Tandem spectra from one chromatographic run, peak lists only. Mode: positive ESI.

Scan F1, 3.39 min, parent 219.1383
95.090 0.030 | 101.064 0.058 | 119.079 0.017 | 145.099 0.030 | 149.017 0.029 | 149.062 0.043 | 159.087 0.042 | 163.071 0.022 | 164.087 0.061 | 167.009 0.020 | 175.121 0.055 | 177.090 0.328 | 178.095 0.025 | 179.067 0.039 | 191.107 0.117 | 191.148 0.035 | 204.111 0.039 | 207.829 0.054 | 207.875 0.043 | 210.088 0.035 | 216.069 0.048 | 219.137 1.000

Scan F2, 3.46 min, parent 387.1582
86.098 0.070 | 116.071 0.045 | 120.082 0.051 | 121.101 0.024 | 126.095 0.026 | 131.084 0.030 | 138.094 0.029 | 140.115 0.021 | 157.134 0.022 | 180.102 1.000 | 181.107 0.077 | 211.142 0.023 | 213.123 0.024 | 245.125 0.067 | 273.123 0.043 | 303.171 0.164 | 304.168 0.051 | 305.185 0.184 | 306.189 0.055 | 370.243 0.029 | 385.175 0.057 | 385.240 0.039

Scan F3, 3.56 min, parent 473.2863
86.098 1.000 | 120.081 0.434 | 193.101 0.181 | 199.182 0.513 | 200.138 0.241 | 201.126 0.360 | 213.163 0.215 | 215.142 0.266 | 217.135 0.217 | 218.147 0.200 | 227.176 0.644 | 229.121 0.174 | 229.155 0.200 | 230.124 0.234 | 245.188 0.228 | 284.123 0.455 | 302.151 0.251 | 307.678 0.183 | 340.261 0.234 | 341.222 0.224 | 342.200 0.185 | 358.220 0.172

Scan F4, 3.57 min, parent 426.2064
86.099 0.128 | 87.056 0.037 | 116.072 0.045 | 120.081 0.084 | 169.102 0.040 | 174.133 0.038 | 180.103 1.000 | 181.104 0.087 | 183.111 0.036 | 199.179 0.049 | 207.114 0.061 | 209.092 0.039 | 215.117 0.054 | 266.095 0.044 | 298.216 0.036 | 305.187 0.242 | 306.171 0.039 | 327.135 0.055 | 352.240 0.039 | 371.259 0.050 | 389.267 0.043 | 424.188 0.167

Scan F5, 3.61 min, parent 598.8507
86.098 0.134 | 120.084 0.095 | 157.134 0.265 | 185.128 0.210 | 199.105 0.081 | 211.144 0.067 | 214.156 0.066 | 227.103 0.088 | 228.113 0.065 | 242.153 0.335 | 270.144 0.074 | 327.241 0.130 | 342.129 0.330 | 355.234 0.265 | 455.214 0.141 | 456.221 0.065 | 520.248 0.062 | 596.282 0.083 | 596.328 0.074 | 597.310 0.074 | 597.344 0.066 | 598.854 1.000

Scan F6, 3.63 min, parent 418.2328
86.099 0.122 | 116.074 0.100 | 120.085 0.096 | 130.068 0.102 | 138.052 0.069 | 159.091 0.115 | 171.115 0.091 | 187.088 0.075 | 209.107 0.081 | 227.116 0.149 | 227.151 0.074 | 228.120 0.109 | 255.118 0.139 | 258.160 0.134 | 283.109 0.097 | 294.156 0.080 | 303.170 0.072 | 321.184 0.177 | 329.196 0.089 | 348.676 0.071 | 398.169 0.084 | 418.232 1.000

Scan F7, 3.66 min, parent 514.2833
86.097 0.746 | 120.084 0.550 | 126.022 0.804 | 132.100 0.444 | 136.078 0.661 | 144.077 0.370 | 159.096 0.317 | 181.106 0.312 | 205.106 0.444 | 213.126 0.719 | 214.128 0.360 | 215.140 0.735 | 229.154 1.000 | 354.186 0.317 | 460.251 0.714 | 462.268 0.566 | 478.259 0.651 | 480.279 0.571 | 495.263 0.386 | 499.265 0.418 | 511.953 0.503 | 512.273 0.730

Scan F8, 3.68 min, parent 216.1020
91.054 0.167 | 98.063 0.099 | 116.072 0.054 | 132.084 0.187 | 139.114 0.241 | 153.051 0.281 | 185.083 0.128 | 193.096 0.113 | 197.088 0.148 | 203.060 0.172 | 205.085 0.138 | 216.104 1.000

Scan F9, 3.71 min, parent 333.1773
86.098 0.038 | 116.074 0.028 | 117.076 0.027 | 120.080 0.032 | 123.116 0.032 | 130.069 0.061 | 133.100 0.042 | 138.051 0.025 | 187.083 0.034 | 209.066 0.028 | 227.118 0.036 | 236.126 0.390 | 237.130 0.029 | 242.209 0.032 | 307.125 0.026 | 315.186 0.041 | 316.146 0.028 | 317.199 0.044 | 330.667 0.027 | 331.140 0.041 | 331.203 0.056 | 333.177 1.000

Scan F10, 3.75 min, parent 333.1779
84.089 0.051 | 126.093 0.052 | 130.068 0.095 | 162.137 0.049 | 183.128 0.070 | 189.023 0.052 | 195.088 0.056 | 211.182 0.059 | 218.137 0.052 | 226.140 0.051 | 227.144 0.069 | 235.106 0.065 | 236.127 0.426 | 241.160 0.051 | 245.149 0.080 | 249.169 0.070 | 261.836 0.056 | 270.132 0.054 | 290.204 0.105 | 315.192 0.064 | 331.209 0.079 | 333.177 1.000

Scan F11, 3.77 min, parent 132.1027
86.098 0.973 | 87.102 0.168 | 113.963 0.140 | 132.102 1.000

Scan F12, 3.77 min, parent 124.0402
123.054 0.127 | 124.042 1.000 | 124.071 0.035 | 124.089 0.102

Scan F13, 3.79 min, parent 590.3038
86.098 0.298 | 116.069 0.139 | 120.082 0.163 | 155.123 0.105 | 171.115 0.091 | 201.124 0.138 | 203.122 0.178 | 207.113 0.085 | 211.146 0.094 | 213.123 1.000 | 214.123 0.098 | 217.131 0.083 | 231.116 0.139 | 245.126 0.149 | 335.240 0.187 | 360.190 0.131 | 460.251 0.101 | 477.274 0.077 | 478.264 0.095 | 587.353 0.116 | 588.301 0.126 | 590.305 0.518

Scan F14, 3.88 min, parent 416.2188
86.098 0.150 | 112.078 0.115 | 116.073 0.217 | 120.081 0.198 | 126.094 0.558 | 150.059 0.098 | 154.086 1.000 | 155.090 0.225 | 156.091 0.100 | 159.093 0.115 | 187.106 0.106 | 208.999 0.100 | 222.092 0.115 | 249.112 0.102 | 273.163 0.106 | 274.163 0.150 | 292.117 0.158 | 301.158 0.471 | 302.157 0.119 | 344.204 0.104 | 357.196 0.102 | 416.214 0.569

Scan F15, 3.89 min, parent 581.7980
86.097 0.102 | 120.079 0.139 | 129.069 0.093 | 129.101 0.183 | 136.077 0.188 | 159.093 0.065 | 185.132 0.083 | 198.133 0.068 | 201.129 0.093 | 215.138 1.000 | 216.142 0.204 | 225.164 0.064 | 229.155 0.150 | 245.124 0.083 | 346.172 0.068 | 543.248 0.065 | 572.332 0.069 | 578.296 0.083 | 579.253 0.122 | 579.297 0.112 | 579.795 0.071 | 581.804 0.080

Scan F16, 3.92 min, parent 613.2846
86.098 0.491 | 126.023 0.270 | 143.120 0.239 | 171.147 0.370 | 187.143 0.329 | 199.145 0.214 | 215.142 0.242 | 242.146 0.292 | 337.246 0.342 | 462.264 1.000 | 463.283 0.295 | 480.276 0.401 | 498.291 0.879 | 499.293 0.301 | 516.185 0.217 | 533.328 0.239 | 534.200 0.332 | 552.208 0.283 | 570.235 0.478 | 588.237 0.230 | 611.373 0.211 | 613.286 0.571

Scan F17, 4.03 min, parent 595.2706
207.122 0.039 | 213.126 0.034 | 215.140 0.067 | 337.248 0.057 | 462.272 0.111 | 463.275 0.070 | 480.280 0.079 | 498.293 0.045 | 500.219 0.030 | 516.320 0.029 | 518.224 0.147 | 536.237 0.159 | 537.238 0.084 | 554.246 1.000 | 555.253 0.343 | 556.252 0.090 | 572.259 0.323 | 573.263 0.060 | 574.258 0.036 | 592.356 0.028 | 593.264 0.031 | 593.297 0.045

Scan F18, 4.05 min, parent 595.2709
86.099 0.055 | 116.071 0.033 | 183.116 0.039 | 215.139 0.044 | 337.248 0.038 | 462.261 0.073 | 463.275 0.055 | 480.284 0.065 | 498.295 0.030 | 500.213 0.058 | 518.226 0.097 | 519.225 0.042 | 536.237 0.238 | 537.242 0.068 | 554.151 0.037 | 554.247 1.000 | 555.201 0.029 | 555.251 0.273 | 556.251 0.102 | 572.263 0.237 | 573.265 0.085 | 593.337 0.049

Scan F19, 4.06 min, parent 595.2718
86.100 0.026 | 126.023 0.043 | 215.138 0.029 | 462.260 0.053 | 463.265 0.025 | 480.268 0.026 | 498.292 0.033 | 500.277 0.030 | 518.220 0.078 | 536.237 0.129 | 537.239 0.064 | 538.238 0.052 | 554.190 0.039 | 554.248 1.000 | 555.250 0.287 | 556.247 0.044 | 557.234 0.032 | 558.243 0.036 | 572.255 0.282 | 573.260 0.054 | 574.259 0.038 | 592.324 0.039

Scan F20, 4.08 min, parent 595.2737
129.097 0.033 | 200.138 0.028 | 319.240 0.029 | 337.251 0.032 | 462.269 0.103 | 480.233 0.029 | 480.275 0.059 | 498.291 0.029 | 500.217 0.028 | 504.206 0.028 | 518.221 0.155 | 519.221 0.030 | 536.238 0.246 | 537.237 0.076 | 554.247 1.000 | 555.247 0.307 | 556.263 0.078 | 558.238 0.040 | 572.258 0.192 | 573.263 0.097 | 593.314 0.059 | 595.278 0.037

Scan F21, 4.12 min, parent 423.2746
147.122 0.369 | 181.106 0.315 | 185.129 0.294 | 187.146 0.444 | 197.138 0.380 | 233.161 0.225 | 235.147 0.283 | 306.155 0.257 | 326.152 0.262 | 327.232 0.332 | 351.234 0.449 | 353.251 0.230 | 369.239 0.562 | 370.247 0.658 | 370.291 0.278 | 385.242 0.278 | 387.255 0.524 | 403.248 0.267 | 405.263 0.492 | 406.277 0.315 | 421.263 0.251 | 423.277 1.000

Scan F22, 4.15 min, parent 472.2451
86.100 0.121 | 104.053 0.062 | 113.074 0.066 | 133.110 0.053 | 139.099 0.048 | 168.067 0.085 | 180.103 1.000 | 181.104 0.082 | 199.184 0.071 | 216.144 0.054 | 227.175 0.144 | 229.155 0.106 | 245.189 0.123 | 303.174 0.235 | 304.177 0.069 | 340.258 0.076 | 347.159 0.130 | 348.168 0.067 | 351.181 0.056 | 451.155 0.068 | 458.022 0.057 | 472.243 0.517

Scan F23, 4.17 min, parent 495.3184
116.073 0.078 | 120.082 0.084 | 126.023 0.222 | 159.117 0.067 | 161.135 0.040 | 163.110 0.041 | 183.115 0.045 | 184.132 0.070 | 187.150 0.042 | 190.091 0.046 | 213.124 1.000 | 214.125 0.069 | 215.129 0.049 | 312.190 0.084 | 317.226 0.048 | 335.236 0.095 | 337.254 0.066 | 460.258 0.059 | 462.267 0.096 | 478.263 0.122 | 480.273 0.113 | 481.279 0.055

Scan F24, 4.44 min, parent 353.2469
121.103 0.085 | 151.090 0.109 | 156.080 0.094 | 157.101 0.131 | 159.119 0.143 | 167.029 0.085 | 173.126 0.082 | 182.078 0.085 | 182.109 0.131 | 225.156 0.170 | 238.081 0.085 | 241.153 0.085 | 245.155 0.100 | 246.146 0.082 | 253.156 0.097 | 253.195 0.082 | 275.077 0.122 | 307.235 0.085 | 335.236 0.143 | 351.173 0.091 | 351.222 0.100 | 353.246 1.000

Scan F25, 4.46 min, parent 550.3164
136.074 0.032 | 188.112 0.032 | 195.113 0.031 | 209.126 0.032 | 229.153 0.037 | 299.156 0.050 | 337.256 0.035 | 341.263 0.035 | 494.229 0.033 | 500.259 0.039 | 514.246 0.035 | 515.207 0.037 | 518.237 0.081 | 527.254 0.102 | 532.306 0.036 | 534.226 0.083 | 536.232 0.037 | 541.272 0.034 | 547.272 0.047 | 547.337 0.043 | 547.977 0.032 | 550.319 1.000

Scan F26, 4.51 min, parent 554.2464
229.158 0.014 | 284.045 0.017 | 406.141 0.009 | 431.523 0.009 | 480.281 0.010 | 500.216 0.126 | 501.217 0.021 | 502.207 0.018 | 518.175 0.011 | 518.223 0.124 | 519.228 0.036 | 520.228 0.021 | 534.222 0.010 | 536.234 0.121 | 537.195 0.010 | 537.238 0.033 | 538.247 0.015 | 551.306 0.022 | 551.338 0.021 | 552.232 0.039 | 552.315 0.012 | 554.246 1.000

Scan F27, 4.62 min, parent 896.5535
126.021 0.050 | 136.075 0.048 | 185.132 0.047 | 208.063 0.081 | 209.134 0.043 | 213.164 0.067 | 227.143 0.050 | 241.197 0.046 | 319.243 0.060 | 337.251 0.208 | 371.262 0.050 | 462.268 1.000 | 463.271 0.270 | 464.270 0.051 | 480.279 0.312 | 481.280 0.136 | 498.290 0.346 | 499.292 0.176 | 516.302 0.766 | 517.299 0.300 | 518.298 0.115 | 533.324 0.043

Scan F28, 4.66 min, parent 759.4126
126.018 0.121 | 187.105 0.096 | 187.146 0.140 | 199.149 0.103 | 227.179 0.096 | 289.078 0.098 | 300.136 0.090 | 320.240 0.105 | 332.140 0.103 | 337.252 0.305 | 338.260 0.107 | 462.266 1.000 | 463.272 0.295 | 480.279 0.596 | 481.272 0.098 | 498.291 0.996 | 516.294 0.435 | 517.297 0.100 | 518.301 0.157 | 538.280 0.163 | 554.247 0.182 | 597.281 0.105

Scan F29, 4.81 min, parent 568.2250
355.263 0.085 | 373.274 0.064 | 393.209 0.229 | 394.211 0.073 | 411.220 0.635 | 412.227 0.144 | 429.231 0.336 | 430.236 0.111 | 447.244 0.289 | 448.252 0.082 | 465.253 0.149 | 491.175 0.098 | 509.189 0.073 | 510.188 0.091 | 527.197 0.633 | 528.199 0.158 | 529.205 0.059 | 543.198 0.057 | 545.208 1.000 | 546.214 0.233 | 547.211 0.131 | 549.213 0.034

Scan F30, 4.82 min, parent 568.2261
355.265 0.033 | 373.273 0.079 | 391.289 0.041 | 393.210 0.121 | 411.222 0.256 | 412.225 0.076 | 429.232 0.237 | 430.235 0.063 | 447.241 0.203 | 448.248 0.063 | 465.250 0.057 | 491.183 0.032 | 509.187 0.092 | 510.192 0.030 | 527.199 0.548 | 528.202 0.150 | 529.198 0.047 | 545.129 0.026 | 545.209 1.000 | 546.210 0.240 | 547.205 0.067 | 566.383 0.090

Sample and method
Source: Mus musculus
Mass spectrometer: maXis
Study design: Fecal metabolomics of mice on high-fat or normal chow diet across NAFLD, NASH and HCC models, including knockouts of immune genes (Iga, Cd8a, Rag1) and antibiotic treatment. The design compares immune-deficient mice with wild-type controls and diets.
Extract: ethanol-water (9:1)
Material: feces
Genotype: wild type
Time: 6 months
Strain: C57Bl/6
Method: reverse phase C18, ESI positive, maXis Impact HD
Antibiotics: none
Health: T1d, NASH driven HCC
Treatment: high-fat diet
Study: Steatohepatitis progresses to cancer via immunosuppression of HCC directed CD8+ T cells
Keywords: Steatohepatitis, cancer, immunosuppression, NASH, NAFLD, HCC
